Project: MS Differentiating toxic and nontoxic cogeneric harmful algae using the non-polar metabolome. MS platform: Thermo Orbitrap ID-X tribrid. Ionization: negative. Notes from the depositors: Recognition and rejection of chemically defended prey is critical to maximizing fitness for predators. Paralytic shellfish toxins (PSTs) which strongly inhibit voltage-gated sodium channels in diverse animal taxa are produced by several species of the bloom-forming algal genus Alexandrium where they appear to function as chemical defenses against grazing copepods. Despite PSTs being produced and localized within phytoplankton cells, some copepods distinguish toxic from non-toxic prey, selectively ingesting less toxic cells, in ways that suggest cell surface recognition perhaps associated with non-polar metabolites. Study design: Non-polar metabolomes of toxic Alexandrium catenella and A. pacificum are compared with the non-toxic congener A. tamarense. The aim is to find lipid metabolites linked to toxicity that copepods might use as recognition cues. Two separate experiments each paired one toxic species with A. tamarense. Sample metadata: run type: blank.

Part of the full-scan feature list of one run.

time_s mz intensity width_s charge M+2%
3 336.859 3.0e5 6 1 -
4 326.830 1.6e5 6 1 -
7 215.869 1.2e5 12 - -
17 170.833 1.6e5 18 - -
30 170.833 1.7e5 19 - -
30 168.836 1.2e5 37 - -
41 255.823 6.1e5 2 - -
41 257.820 5.8e5 2 - -
41 341.913 4.3e5 2 - -
41 339.916 4.2e5 2 - -
41 219.846 2.5e5 2 - -
41 221.843 1.4e5 2 - -
41 297.869 1.4e5 2 - -
41 197.808 1.3e7 2 - -
41 195.811 1.0e7 2 - -
41 199.805 5.8e6 2 - -
41 160.842 5.2e6 2 - -
41 162.839 5.1e6 2 1 32
41 207.837 6.8e5 2 - -
41 205.840 6.7e5 2 - -
41 153.869 6.5e5 2 - -
41 155.866 4.7e5 2 - -
41 158.847 2.8e5 3 - -
41 157.863 2.2e5 2 - -
41 209.834 2.2e5 2 - -
41 174.840 1.8e5 2 - -
43 272.960 4.7e6 9 1 28
43 273.960 1.2e6 9 1 17
43 389.937 1.9e5 8 - -
44 366.881 2.0e6 6 - -
44 386.939 1.7e6 8 1 47
44 379.908 5.5e5 7 1 18
44 481.864 5.4e5 5 - -
44 380.905 5.0e5 7 1 12
44 713.474 3.5e5 7 - -
44 576.781 2.9e5 4 1 70
44 300.831 2.7e5 6 - -
44 594.842 2.7e5 5 1 -
44 357.853 2.6e5 5 - -
44 494.886 2.5e5 6 1 16
44 558.878 2.4e5 6 - -
44 550.848 2.3e5 5 1 -
44 475.829 2.2e5 5 - -
44 390.873 1.8e5 6 1 31
44 322.729 1.5e5 5 - -
44 338.792 1.5e5 6 - -
44 456.925 1.3e5 7 - -
44 442.744 1.3e5 5 - -
44 406.780 1.2e5 4 - -
45 242.873 4.3e6 5 1 -
45 234.841 2.0e6 5 1 67
45 255.900 1.7e6 5 1 21
45 263.931 1.6e6 7 1 43
45 482.860 1.2e6 5 1 45
45 472.831 9.8e5 5 1 55
45 490.892 9.6e5 6 1 92
45 358.850 7.1e5 6 1 51
45 470.834 6.2e5 5 - -
45 586.810 4.6e5 5 - -
45 224.812 4.6e5 5 1 75
45 348.821 4.6e5 5 1 62
45 233.845 3.9e5 4 - -
45 302.828 3.7e5 6 1 66
45 587.811 3.4e5 4 - -
45 238.835 3.4e5 5 1 17
45 471.835 3.3e5 5 - -
45 596.839 3.1e5 5 - -
45 346.824 2.9e5 5 1 -
45 460.805 2.9e5 4 - -
45 585.814 2.2e5 4 - -
45 388.876 2.1e5 6 - -
45 540.819 2.0e5 5 1 57
45 597.840 2.0e5 5 - -
45 444.741 1.9e5 4 1 59
45 461.806 1.8e5 4 - -
45 465.800 1.7e5 4 - -
45 372.873 1.7e5 5 1 -
45 288.820 1.5e5 5 - -
45 486.855 1.4e5 6 - -
45 334.912 1.4e5 7 - -
45 163.002 1.3e5 7 - -
45 316.851 1.3e5 6 - -
45 566.753 1.3e5 4 - -
45 502.857 1.2e5 5 1 -
45 252.902 8.5e6 5 1 95
45 262.931 6.1e6 7 1 62
45 244.870 5.6e6 5 1 46
45 256.896 2.7e6 5 1 11
45 376.910 2.6e6 7 1 72
45 368.879 2.3e6 6 1 37
45 232.844 1.3e6 5 - -
45 320.889 1.2e6 6 1 96
45 245.871 1.2e6 5 1 36
45 243.874 1.1e6 5 - -
45 480.863 9.7e5 6 - -
45 340.946 7.6e5 7 1 29
45 226.966 7.2e5 8 1 18
45 444.898 6.8e5 6 1 80
45 248.865 5.5e5 4 1 10
45 356.852 5.3e5 6 - -
45 500.920 4.9e5 8 1 64
45 462.802 4.7e5 5 1 68
45 434.869 4.1e5 6 1 106
45 588.808 3.4e5 5 1 37
45 321.889 3.2e5 6 1 66
45 584.813 3.1e5 5 - -
45 269.892 3.0e5 6 1 86
45 289.949 2.7e5 6 - -
45 313.858 2.5e5 6 - -
45 452.773 2.3e5 5 1 95
45 217.938 2.2e5 6 - -
45 426.838 2.2e5 5 1 56
45 378.847 2.0e5 5 1 -
45 438.864 1.9e5 5 1 -
45 424.840 1.9e5 4 1 -
45 476.826 1.8e5 4 1 -
45 530.790 1.7e5 4 1 74
45 560.875 1.6e5 6 1 42
45 466.797 1.6e5 5 1 -
45 604.871 1.5e5 6 1 72
45 548.851 1.5e5 6 - -
45 512.886 1.3e5 5 - -
45 504.855 1.3e5 5 - -
45 173.435 1.2e5 4 - -
45 450.776 1.2e5 4 1 -
46 216.937 1.4e6 6 1 45
46 330.917 1.3e6 7 1 52
46 312.857 1.2e6 6 1 46
46 279.921 7.5e5 6 1 52
46 266.925 7.3e5 7 - -
46 367.882 7.2e5 6 - -
46 454.927 3.3e5 7 1 -
46 331.918 3.2e5 7 - -
46 324.883 3.2e5 6 1 -
46 311.861 2.5e5 6 - -
46 380.844 2.2e5 6 1 -
46 222.815 2.2e5 6 1 -
46 320.732 2.2e5 5 - -
46 340.789 1.6e5 5 1 46
46 318.735 1.6e5 5 - -
46 598.837 1.5e5 6 1 -
46 538.822 1.4e5 5 1 -
46 298.849 1.3e5 6 - -
46 310.860 9.4e5 6 1 -
46 155.911 5.5e5 7 1 71
46 347.907 2.3e5 7 1 61
46 228.807 1.2e5 5 - -
47 206.908 5.6e5 7 1 63
47 284.925 4.4e5 7 1 41
47 398.905 3.2e5 7 - -
47 182.930 2.9e5 7 1 38
47 408.934 2.8e5 7 1 26
47 233.928 2.5e5 7 - -
47 294.953 2.4e5 7 - -
47 400.902 1.9e5 7 1 -
47 357.936 1.7e5 7 - -
47 165.940 1.5e5 7 - -
47 243.957 1.3e5 7 - -
47 337.879 1.2e5 7 - -
47 714.477 1.5e5 7 - -
48 158.978 5.9e6 10 1 15
48 159.979 8.0e5 12 1 4
49 173.030 2.7e5 12 1 15
49 193.816 1.3e5 3 - -
50 723.503 4.3e5 7 1 10
50 497.335 1.7e5 6 1 -
50 271.167 1.3e5 6 1 -
51 195.811 5.2e6 4 1 -
51 160.842 3.0e6 6 1 101
51 164.836 1.0e6 6 - -
51 153.868 4.1e5 6 - -
51 155.866 3.6e5 6 - -
51 193.816 3.1e5 4 - -
51 209.834 2.0e5 3 - -
51 158.847 1.7e5 6 - -
51 178.815 1.3e5 6 - -
52 197.808 6.8e6 4 1 48
52 201.802 7.7e5 4 1 8
52 273.828 2.1e5 4 - -
52 275.824 2.1e5 4 - -
52 288.937 1.8e5 18 1 16
52 226.979 1.7e5 5 - -
53 277.908 3.3e5 6 1 21
53 157.863 1.4e5 7 - -
53 297.869 1.3e5 13 - -
53 164.839 1.2e5 5 1 46
53 163.840 1.4e6 4 - -
53 165.837 1.3e6 6 - -
53 205.840 8.1e5 12 1 105
53 167.834 4.2e5 6 - -
53 209.834 2.4e5 11 - -
53 167.836 2.4e5 5 - -
53 169.834 2.3e5 6 - -
53 299.866 1.4e5 13 - -
53 171.832 1.2e5 4 - -
54 242.177 6.0e5 5 1 -
54 174.956 3.9e5 28 1 -
54 391.943 2.9e5 7 1 10
55 387.949 9.2e5 7 1 98
55 217.866 1.7e5 11 - -
56 165.979 5.5e5 5 1 10
56 215.869 2.5e5 10 - -
56 397.978 4.8e5 6 1 63
56 449.150 4.3e5 8 1 -
56 158.975 2.9e5 16 - -
57 388.953 1.3e5 3 - -
57 221.082 2.1e5 7 1 -
58 221.843 1.9e5 8 - -
60 163.897 1.6e5 17 - -
61 257.820 5.7e5 14 - -
61 219.846 3.0e5 13 - -
61 373.953 2.0e5 6 1 47
61 153.868 1.6e5 10 - -
61 255.823 5.6e5 15 - -
61 259.817 1.9e5 13 - -
61 363.924 1.3e5 5 1 71
62 191.108 3.9e5 7 1 -
62 462.964 2.5e5 6 - -
64 174.829 3.0e5 6 - -
64 534.229 1.9e5 8 1 -
64 488.239 1.4e5 9 1 -
65 420.251 1.2e5 8 1 -
66 293.176 2.2e5 8 1 -
66 387.286 1.6e5 7 1 -
68 173.831 1.2e5 26 1 -
69 293.180 2.2e5 9 1 -
71 574.038 1.3e5 12 1 100
71 168.836 1.1e6 36 - -
71 431.184 1.0e6 8 1 2
71 499.172 3.3e5 9 1 -
71 421.155 2.2e5 9 1 -
75 444.012 2.7e5 5 1 93
76 170.833 1.6e6 37 - -
76 174.827 2.3e5 15 1 61
76 174.829 4.3e5 15 - -
77 172.830 9.5e5 36 - -
78 265.148 1.0e6 9 1 5
79 172.832 4.1e5 36 - -
81 367.191 2.7e5 7 1 -
81 173.926 1.5e5 48 - -
82 297.153 3.1e6 10 1 5
87 275.169 2.6e6 10 1 5
89 398.197 3.0e5 5 1 -
89 415.318 1.7e5 7 1 -
90 478.272 2.2e5 6 1 -
90 309.174 4.1e5 8 1 -
90 246.853 1.3e5 36 - -
92 176.826 1.3e5 7 - -
92 311.169 8.9e6 9 1 4
93 321.210 4.5e5 8 1 6
94 379.156 1.9e5 8 - -
94 199.851 1.5e5 13 - -
94 546.743 6.4e5 7 1 -
94 248.850 1.6e5 27 - -
95 542.747 4.0e6 7 1 65
95 540.749 2.7e6 7 1 -
95 538.751 7.0e5 7 1 -
96 401.172 3.0e5 5 1 -
96 705.584 1.9e5 3 - -
96 703.587 1.5e5 3 - -
96 707.582 1.3e5 2 - -
97 353.200 2.8e5 8 1 -
98 481.203 2.5e5 6 1 -
98 383.223 1.2e5 7 1 -
99 421.227 1.2e6 9 1 5
99 293.180 4.0e5 3 - -
102 662.950 8.6e5 4 1 -
102 397.227 1.7e5 7 1 -
102 411.254 1.5e5 6 1 -
103 293.180 7.2e5 5 1 6
103 562.253 1.5e5 4 1 -
104 448.261 5.2e5 5 1 -
104 620.295 2.0e5 7 1 -
104 666.285 1.7e5 4 1 -
104 219.833 1.2e5 8 - -
105 325.184 8.4e6 8 1 5
105 506.303 8.5e5 6 1 5
105 197.808 2.8e5 7 - -
105 433.181 2.3e5 7 1 -
105 195.811 2.3e5 7 - -
106 199.805 1.3e5 7 - -
106 176.826 1.3e5 8 - -
106 393.172 2.0e5 8 1 -
106 381.243 2.0e5 6 1 -
107 495.237 1.4e5 6 1 -
110 741.260 1.6e5 4 1 44
111 441.301 2.4e5 6 1 -
111 383.259 1.5e5 6 1 -
112 414.229 2.2e5 4 1 -
112 668.957 1.5e5 4 - -
112 712.947 2.3e6 3 1 -
112 430.088 1.2e5 5 - -
113 353.212 1.5e5 5 1 -
114 303.200 4.6e6 6 1 5
114 212.911 2.7e5 18 - -
114 159.975 1.5e5 8 - -
114 411.254 1.9e5 4 1 -
115 337.205 4.7e5 6 1 -
115 307.195 3.2e5 5 1 -
115 427.286 3.0e5 4 1 -
115 200.859 2.8e5 8 - -
116 387.173 1.0e6 4 1 38
116 373.157 3.4e5 5 1 30
116 264.161 1.7e5 9 1 -
116 339.199 2.4e6 8 1 5
116 439.286 1.6e6 5 1 -
117 425.270 6.8e5 5 1 -
118 328.098 1.8e5 4 - -
118 381.243 3.8e5 4 1 -
118 718.954 1.4e5 4 - -
119 367.228 6.4e5 4 1 -
119 447.064 1.5e5 6 1 -
119 318.069 1.2e5 5 - -
120 718.954 1.3e5 3 - -
121 534.366 2.4e5 5 1 -
121 762.944 3.0e6 8 1 -
122 381.231 2.4e5 5 1 -
122 390.148 1.4e6 4 1 33
123 425.258 1.6e5 5 1 -
123 436.095 1.3e5 4 - -
124 434.098 1.5e5 4 - -
124 442.260 2.7e6 4 1 3
126 383.328 2.0e5 4 - -
126 469.285 1.9e5 3 - -
126 757.565 1.9e5 3 1 -
126 395.259 1.7e5 4 1 -
126 444.125 1.3e5 2 - -
126 812.941 3.8e6 6 1 2
126 473.283 3.3e6 3 1 4
126 321.210 6.7e5 3 1 -
126 351.221 3.9e5 3 1 14
126 381.247 1.9e5 4 1 -
126 399.127 1.4e5 3 - -
126 944.941 1.2e5 7 - -
126 419.295 1.2e5 3 - -
127 611.469 9.2e5 3 1 -
127 375.236 4.4e5 3 1 -
127 610.473 2.9e5 2 - -
127 401.235 2.4e5 4 1 -
127 768.951 2.3e5 5 - -
127 489.278 1.7e5 3 - -
127 401.164 1.6e5 3 - -
127 458.162 1.5e5 4 - -
127 441.286 1.5e5 3 - -
127 455.317 2.2e6 4 1 3
127 403.205 2.1e5 3 - -
127 374.239 1.3e5 3 - -
127 929.607 1.2e5 2 1 -
128 569.309 3.2e5 4 1 -
128 384.218 3.0e5 3 1 -
129 466.131 2.1e5 4 - -
130 397.275 9.9e5 4 1 6
130 409.332 1.6e5 4 - -
131 795.274 5.3e5 3 1 -
131 681.296 2.7e5 3 1 -
131 395.247 1.8e5 4 - -
132 489.302 3.4e5 3 1 -
132 413.339 2.1e5 3 - -
133 489.278 2.0e5 3 - -
133 371.291 1.2e5 3 - -
133 520.387 1.3e5 3 - -
133 441.301 1.3e5 3 - -
133 818.948 1.2e5 4 - -
134 862.938 3.0e6 7 1 2
135 912.935 1.7e6 4 1 2
135 581.140 1.6e5 3 - -
136 239.060 1.6e5 4 - -
136 474.313 1.2e5 3 - -
136 423.291 6.1e5 3 1 -
137 617.309 1.6e5 4 1 -
137 521.084 1.4e5 4 - -
138 483.349 5.0e6 4 1 5
138 597.340 9.6e5 3 1 -
138 545.230 1.3e5 3 - -
138 431.236 1.0e6 3 1 30
139 447.297 4.0e5 4 1 -
139 515.285 2.5e5 3 1 -
139 327.127 2.2e5 3 - -
139 416.271 1.6e5 4 - -
139 379.234 1.4e5 3 - -
139 226.995 1.3e5 42 - -
139 425.306 1.4e6 3 1 6
139 962.932 9.1e5 5 1 -
139 365.248 8.8e5 3 1 -
139 604.256 3.9e5 3 1 -
139 477.184 2.8e5 3 1 -
139 475.186 2.5e5 3 - -
139 657.341 1.9e5 2 1 -
139 449.312 1.5e5 3 - -
140 552.145 2.3e5 3 1 -
140 589.353 1.3e5 3 1 -
141 381.337 3.2e5 6 1 -
141 379.124 2.0e5 3 - -
141 402.271 1.8e5 4 - -
141 421.309 1.2e5 4 - -
141 465.336 1.4e5 6 - -
141 377.268 1.3e5 3 - -
141 412.192 1.3e5 2 - -
141 411.359 1.2e5 4 - -
142 403.267 6.3e5 4 1 -
